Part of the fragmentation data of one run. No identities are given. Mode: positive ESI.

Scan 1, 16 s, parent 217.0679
<peaks>
	80.049 <1.5>
	84.047 <2.7>
	84.082 <1.9>
	85.031 <1.2>
	90.055 <1.4>
	92.049 <1.3>
	93.057 <3.1>
	110.062 <3.1>
	120.045 <1.7>
	121.052 <11.4>
	122.060 <9.6>
	136.039 <2.7>
	138.054 <25.0>
	139.058 <4.6>
	140.075 <1.2>
	152.034 <2.4>
	156.068 <2.2>
	174.021 <1.2>
	186.020 <1.4>
	202.012 <2.7>
	203.024 <100.0>
	204.027 <8.3>
	205.023 <1.9>
</peaks>

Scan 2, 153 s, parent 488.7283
<peaks>
	70.068 <3.4>
	101.071 <2.6>
	120.081 <100.0>
	121.083 <16.1>
	129.064 <3.7>
	136.077 <2.7>
	145.059 <3.7>
	158.093 <3.1>
	173.055 <2.6>
	175.119 <15.9>
	177.103 <14.5>
	191.118 <5.5>
	201.121 <2.6>
	205.095 <6.9>
	212.137 <3.8>
	231.108 <2.7>
	244.090 <2.7>
	255.145 <31.3>
	256.147 <6.9>
	272.172 <9.5>
	276.136 <7.1>
	288.080 <7.8>
	326.183 <3.6>
	343.208 <24.9>
	344.212 <6.0>
	359.119 <7.0>
	458.236 <14.4>
	459.236 <2.7>
</peaks>

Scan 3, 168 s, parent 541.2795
<peaks>
	86.097 <6.8>
	101.069 <8.2>
	129.099 <5.5>
	136.075 <36.5>
	142.122 <5.5>
	143.117 <7.8>
	157.061 <4.0>
	187.109 <3.6>
	187.144 <100.0>
	188.148 <10.5>
	200.142 <3.7>
	203.065 <7.2>
	215.137 <16.1>
	240.132 <3.5>
	242.150 <5.0>
	251.101 <5.4>
	257.161 <11.0>
	258.144 <12.6>
	275.171 <6.2>
	278.114 <13.2>
	279.097 <5.5>
	320.125 <3.6>
	366.133 <8.9>
	393.139 <7.0>
	435.153 <5.5>
	480.170 <11.9>
	481.173 <4.0>
	502.294 <3.7>
</peaks>

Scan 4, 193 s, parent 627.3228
<peaks>
	86.097 <8.6>
	120.081 <3.9>
	136.078 <6.9>
	147.113 <6.1>
	155.081 <6.1>
	183.147 <4.5>
	187.072 <4.2>
	187.108 <5.2>
	187.144 <4.0>
	197.127 <5.1>
	227.101 <5.0>
	244.167 <11.0>
	247.076 <10.4>
	248.077 <4.1>
	284.124 <9.3>
	346.140 <10.0>
	416.214 <4.3>
	445.212 <4.7>
	477.997 <5.3>
	479.999 <4.0>
	480.247 <4.1>
	505.775 <5.5>
	534.288 <4.8>
	542.010 <7.3>
	577.317 <5.3>
	623.026 <5.9>
	624.032 <100.0>
	625.038 <18.5>
</peaks>

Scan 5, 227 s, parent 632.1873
<peaks>
	86.097 <1.7>
	187.072 <1.5>
	201.124 <1.7>
	229.153 <1.1>
	257.150 <1.0>
	258.145 <1.2>
	286.140 <2.4>
	400.206 <1.1>
	478.263 <1.2>
	516.212 <1.2>
	518.247 <1.5>
	520.229 <1.8>
	534.219 <100.0>
	535.222 <28.9>
	536.222 <9.5>
	537.222 <2.2>
	538.217 <2.2>
	552.231 <15.9>
	553.232 <5.8>
	554.247 <1.6>
</peaks>

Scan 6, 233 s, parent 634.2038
<peaks>
	186.124 <2.3>
	214.119 <1.2>
	260.106 <1.2>
	500.212 <1.7>
	518.225 <2.9>
	522.247 <1.6>
	536.236 <100.0>
	537.239 <30.9>
	538.236 <10.7>
	539.236 <2.1>
	540.227 <1.2>
	554.245 <5.6>
	555.253 <2.1>
</peaks>

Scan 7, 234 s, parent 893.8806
<peaks>
	126.020 <1.2>
	208.069 <1.0>
	227.144 <1.0>
	319.161 <1.2>
	319.240 <3.3>
	320.247 <1.5>
	337.252 <17.0>
	338.257 <4.1>
	352.159 <2.1>
	420.220 <1.9>
	462.267 <100.0>
	463.272 <26.7>
	464.270 <9.7>
	465.265 <1.1>
	480.277 <39.2>
	481.283 <14.6>
	482.276 <3.8>
	498.288 <19.9>
	499.293 <8.3>
	500.295 <2.3>
	516.297 <4.4>
	517.299 <2.9>
	520.268 <2.4>
	536.242 <1.4>
	537.234 <1.1>
</peaks>

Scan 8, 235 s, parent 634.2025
<peaks>
	86.096 <2.2>
	120.080 <3.1>
	148.075 <6.5>
	166.087 <8.6>
	183.111 <4.4>
	186.124 <3.9>
	194.081 <7.4>
	200.140 <2.3>
	204.133 <4.1>
	212.102 <4.6>
	262.115 <2.2>
	273.160 <5.1>
	291.169 <2.4>
	301.154 <8.1>
	319.166 <9.3>
	351.203 <3.1>
	359.168 <3.1>
	466.231 <2.9>
	472.256 <2.5>
	518.223 <5.2>
	518.775 <3.9>
	519.277 <3.0>
	520.273 <2.5>
	536.235 <100.0>
	537.239 <26.7>
	538.237 <10.3>
	554.250 <6.1>
	565.300 <2.4>
</peaks>

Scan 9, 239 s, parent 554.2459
<peaks>
	86.097 <1.4>
	89.058 <1.1>
	120.079 <1.8>
	136.072 <1.3>
	173.127 <1.0>
	183.151 <1.3>
	199.176 <1.3>
	215.142 <1.9>
	227.173 <1.3>
	462.266 <2.0>
	480.272 <1.0>
	494.230 <1.0>
	500.218 <2.3>
	501.213 <1.8>
	518.227 <13.9>
	519.231 <2.5>
	520.227 <1.5>
	536.232 <25.1>
	537.239 <10.6>
	538.231 <3.0>
	554.246 <100.0>
</peaks>

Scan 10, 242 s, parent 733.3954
<peaks>
	86.097 <7.0>
	120.081 <10.1>
	136.074 <21.1>
	183.151 <7.1>
	185.164 <6.2>
	187.107 <16.3>
	211.144 <22.6>
	215.102 <7.3>
	233.127 <10.8>
	245.185 <8.1>
	249.159 <20.9>
	261.122 <10.6>
	277.155 <22.1>
	278.159 <7.1>
	279.098 <15.7>
	295.167 <6.4>
	328.185 <10.1>
	378.163 <13.7>
	392.183 <100.0>
	393.185 <21.0>
	463.256 <19.3>
	491.250 <31.3>
	492.254 <9.3>
	505.267 <8.3>
	554.244 <9.3>
	576.341 <6.5>
	604.329 <14.0>
	733.401 <10.4>
</peaks>

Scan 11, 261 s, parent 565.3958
<peaks>
	545.348 <5.3>
	562.326 <9.4>
	563.352 <20.1>
	565.395 <100.0>
</peaks>

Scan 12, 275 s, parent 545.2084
<peaks>
	159.117 <3.1>
	177.113 <3.4>
	253.196 <2.2>
	257.189 <2.1>
	269.188 <4.4>
	271.209 <2.3>
	317.208 <3.9>
	341.249 <2.9>
	355.264 <6.0>
	367.301 <3.1>
	381.285 <2.5>
	393.211 <2.5>
	393.281 <7.5>
	394.279 <2.1>
	409.185 <4.4>
	411.222 <4.9>
	411.288 <26.9>
	412.295 <7.5>
	429.228 <3.8>
	429.300 <100.0>
	430.303 <27.4>
	431.296 <2.2>
	447.239 <4.2>
	491.180 <2.4>
	527.200 <7.3>
	528.197 <2.4>
	543.332 <3.9>
	545.209 <2.6>
</peaks>

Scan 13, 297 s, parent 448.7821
<peaks>
	121.100 <3.3>
	133.100 <4.0>
	145.101 <4.5>
	147.117 <3.7>
	149.129 <2.8>
	159.116 <10.1>
	161.131 <3.2>
	177.131 <2.9>
	185.131 <3.7>
	199.147 <3.3>
	337.253 <2.4>
	355.263 <18.2>
	356.266 <3.8>
	373.275 <7.0>
	401.249 <3.2>
	410.259 <3.3>
	411.217 <6.6>
	412.226 <3.3>
	419.264 <3.9>
	428.263 <3.6>
	429.230 <28.5>
	430.233 <9.2>
	437.274 <4.3>
	437.775 <3.9>
	445.231 <3.9>
	446.274 <6.3>
	446.782 <6.8>
	447.243 <100.0>
</peaks>

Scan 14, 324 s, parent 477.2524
<peaks>
	149.094 <4.3>
	413.239 <19.5>
	414.245 <4.5>
	431.248 <33.8>
	432.251 <11.8>
	449.258 <100.0>
	450.261 <32.1>
	467.271 <4.6>
</peaks>

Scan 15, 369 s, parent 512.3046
<peaks>
	126.021 <20.0>
	151.074 <100.0>
	152.080 <6.6>
	191.107 <10.3>
	362.240 <5.3>
	387.290 <6.1>
</peaks>

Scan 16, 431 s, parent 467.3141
<peaks>
	149.095 <10.0>
	317.245 <8.3>
	318.250 <4.7>
	339.223 <7.2>
	357.179 <5.4>
	357.227 <9.0>
	385.166 <4.8>
	393.196 <13.4>
	403.177 <8.6>
	464.301 <9.9>
	467.312 <100.0>
</peaks>

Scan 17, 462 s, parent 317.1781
<peaks>
	128.990 <5.9>
	146.994 <7.5>
	279.126 <6.6>
	297.144 <5.4>
	317.180 <100.0>
</peaks>

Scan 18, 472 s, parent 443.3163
<peaks>
	149.095 <4.1>
	151.075 <100.0>
	152.078 <9.2>
	165.089 <12.2>
	177.090 <15.2>
	191.104 <35.0>
	205.122 <23.4>
	206.127 <5.5>
	219.139 <4.3>
	331.221 <3.9>
</peaks>

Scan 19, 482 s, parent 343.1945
<peaks>
	110.977 <2.9>
	183.033 <3.8>
	201.044 <3.4>
	241.073 <4.0>
	263.100 <4.0>
	343.195 <100.0>
</peaks>

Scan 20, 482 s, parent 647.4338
<peaks>
	343.194 <100.0>
	344.199 <22.7>
	345.200 <3.4>
	347.185 <1.3>
	361.205 <29.9>
	362.209 <7.0>
	363.206 <1.3>
</peaks>

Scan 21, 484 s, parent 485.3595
<peaks>
	321.275 <67.8>
	322.283 <18.3>
	483.347 <3.8>
	485.360 <100.0>
</peaks>

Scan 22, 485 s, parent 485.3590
<peaks>
	203.051 <2.7>
	321.276 <55.2>
	322.278 <10.4>
	337.201 <4.1>
	457.328 <2.3>
	482.366 <2.3>
	483.352 <5.9>
	485.359 <100.0>
</peaks>

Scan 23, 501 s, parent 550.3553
<peaks>
	221.052 <4.2>
	222.055 <4.1>
	236.073 <100.0>
	237.077 <14.8>
	238.074 <4.1>
	532.344 <9.2>
	533.348 <5.7>
	534.353 <2.4>
</peaks>

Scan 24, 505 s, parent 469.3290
<peaks>
	172.049 <18.6>
	173.056 <7.8>
	187.037 <18.2>
	188.040 <2.8>
	190.061 <3.2>
	213.089 <10.7>
	319.261 <52.4>
	320.263 <11.5>
	321.267 <4.4>
	467.318 <7.5>
	469.326 <100.0>
</peaks>

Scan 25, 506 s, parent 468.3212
<peaks>
	152.079 <1.8>
	172.050 <11.1>
	173.057 <8.1>
	187.037 <20.8>
	188.040 <2.0>
	190.059 <2.1>
	205.046 <3.2>
	213.086 <5.2>
	319.260 <28.9>
	320.269 <5.5>
	468.321 <100.0>
</peaks>

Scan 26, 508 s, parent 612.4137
<peaks>
	279.231 <4.7>
	612.415 <100.0>
</peaks>

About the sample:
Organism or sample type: Mus musculus
Acquired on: impact
Study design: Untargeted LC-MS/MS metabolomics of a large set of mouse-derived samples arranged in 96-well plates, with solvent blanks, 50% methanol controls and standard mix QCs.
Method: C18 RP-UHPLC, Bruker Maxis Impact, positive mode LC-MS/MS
